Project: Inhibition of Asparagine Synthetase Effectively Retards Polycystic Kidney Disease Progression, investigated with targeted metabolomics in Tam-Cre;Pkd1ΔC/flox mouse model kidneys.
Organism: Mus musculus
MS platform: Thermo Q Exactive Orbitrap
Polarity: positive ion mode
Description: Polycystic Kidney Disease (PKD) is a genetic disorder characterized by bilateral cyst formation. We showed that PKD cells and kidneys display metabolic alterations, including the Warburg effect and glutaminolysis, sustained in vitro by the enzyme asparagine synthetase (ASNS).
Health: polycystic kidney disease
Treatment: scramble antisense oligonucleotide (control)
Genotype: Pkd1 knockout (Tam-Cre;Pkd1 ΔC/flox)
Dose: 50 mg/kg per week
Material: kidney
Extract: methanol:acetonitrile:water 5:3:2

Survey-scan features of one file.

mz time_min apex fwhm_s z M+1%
87.004 0.02 7.9e5 4 - -
131.974 0.02 6.8e5 9 - -
118.528 0.02 6.1e5 1 - -
98.014 0.02 5.0e5 8 - -
112.528 0.02 4.7e5 10 - -
88.509 0.02 4.6e5 8 - -
68.994 0.02 2.8e5 2 - -
89.008 0.02 2.2e5 9 - -
90.007 0.02 1.6e5 8 - -
142.962 0.02 9.8e4 7 - -
180.990 0.03 2.0e5 8 - -
138.480 0.03 1.4e5 2 - -
140.962 0.03 8.7e4 9 - -
68.993 0.05 2.5e5 1 - -
109.023 0.05 2.4e5 9 1 11
139.963 0.05 2.0e5 8 - -
105.016 0.05 1.1e5 5 - -
142.959 0.05 8.3e4 6 - -
97.515 0.06 8.9e5 9 1 2
167.999 0.06 2.0e5 6 - -
105.520 0.06 1.9e5 4 - -
119.029 0.06 6.7e4 6 - -
111.020 0.07 1.7e6 5 - -
159.969 0.07 1.3e6 6 - -
154.990 0.07 1.2e6 9 1 4
118.528 0.07 6.5e5 5 - -
77.999 0.07 6.2e5 4 - -
126.972 0.07 2.4e5 8 - -
115.964 0.07 2.4e5 33 - -
287.889 0.07 1.9e5 6 - -
111.969 0.07 1.4e5 8 - -
282.910 0.07 1.3e5 12 - -
109.522 0.07 1.2e5 5 - -
183.986 0.07 8.6e4 7 - -
157.974 0.07 8.0e4 8 - -
101.012 0.07 7.3e4 3 - -
305.899 0.07 5.8e4 4 - -
161.970 0.07 1.3e5 26 - -
259.894 0.07 7.6e4 11 - -
87.004 0.08 7.1e5 5 - -
107.020 0.08 9.4e4 8 - -
112.520 0.08 8.0e4 8 - -
174.953 0.08 1.4e5 10 - -
77.999 0.09 4.8e5 5 - -
105.520 0.09 1.6e5 6 - -
113.528 0.09 1.2e5 29 - -
118.086 0.10 3.6e5 32 - -
68.993 0.11 2.1e5 5 - -
184.986 0.12 5.9e5 29 - -
111.020 0.13 1.5e6 1 - -
99.014 0.13 6.2e5 6 - -
101.012 0.13 7.2e4 4 - -
158.961 0.16 1.3e6 1 - -
202.078 0.16 7.6e5 4 - -
101.012 0.20 5.3e4 4 - -
112.520 0.21 6.0e4 6 - -
158.961 0.22 1.6e6 4 - -
99.014 0.22 4.1e5 2 - -
101.012 0.23 5.3e4 2 - -
202.078 0.26 7.5e5 4 - -
99.014 0.27 3.7e5 1 - -
74.096 0.30 5.0e5 31 - -
112.520 0.30 5.6e4 5 - -
110.020 0.32 1.2e6 1 - -
111.020 0.34 1.3e6 4 - -
141.959 0.35 9.4e5 17 - -
99.014 0.35 3.1e5 1 - -
202.078 0.35 7.9e5 14 - -
110.020 0.36 1.2e6 3 - -
101.012 0.37 5.7e4 15 - -
110.020 0.39 1.2e6 2 - -
112.520 0.39 6.0e4 2 - -
111.020 0.39 1.3e6 7 - -
99.014 0.40 3.4e5 4 - -
110.020 0.41 1.2e6 2 - -
110.020 0.44 1.2e6 10 - -
100.513 0.47 6.2e4 12 - -
99.014 0.48 3.0e5 5 - -
112.520 0.49 5.7e4 8 - -
275.889 0.51 9.1e4 22 - -
148.977 0.53 2.5e5 26 - -
156.966 0.53 1.5e5 26 - -
184.961 0.53 6.2e4 25 - -
110.522 0.54 1.1e5 2 - -
186.956 0.55 8.6e5 5 1 4
99.014 0.55 2.8e5 4 - -
130.967 0.55 2.4e5 25 - -
303.884 0.55 1.7e5 22 - -
254.949 0.55 7.7e4 23 - -
112.520 0.55 5.6e4 4 - -
199.988 0.55 3.0e5 25 1 7
84.045 0.56 4.3e5 4 1 4
149.956 0.56 1.5e5 20 - -
204.967 0.56 9.8e4 24 - -
236.939 0.56 1.6e5 24 - -
94.545 0.57 9.9e4 1 - -
292.376 0.57 6.0e4 15 - -
111.020 0.57 1.2e6 6 - -
83.038 0.58 1.4e6 1 - -
74.032 0.58 2.8e5 2 - -
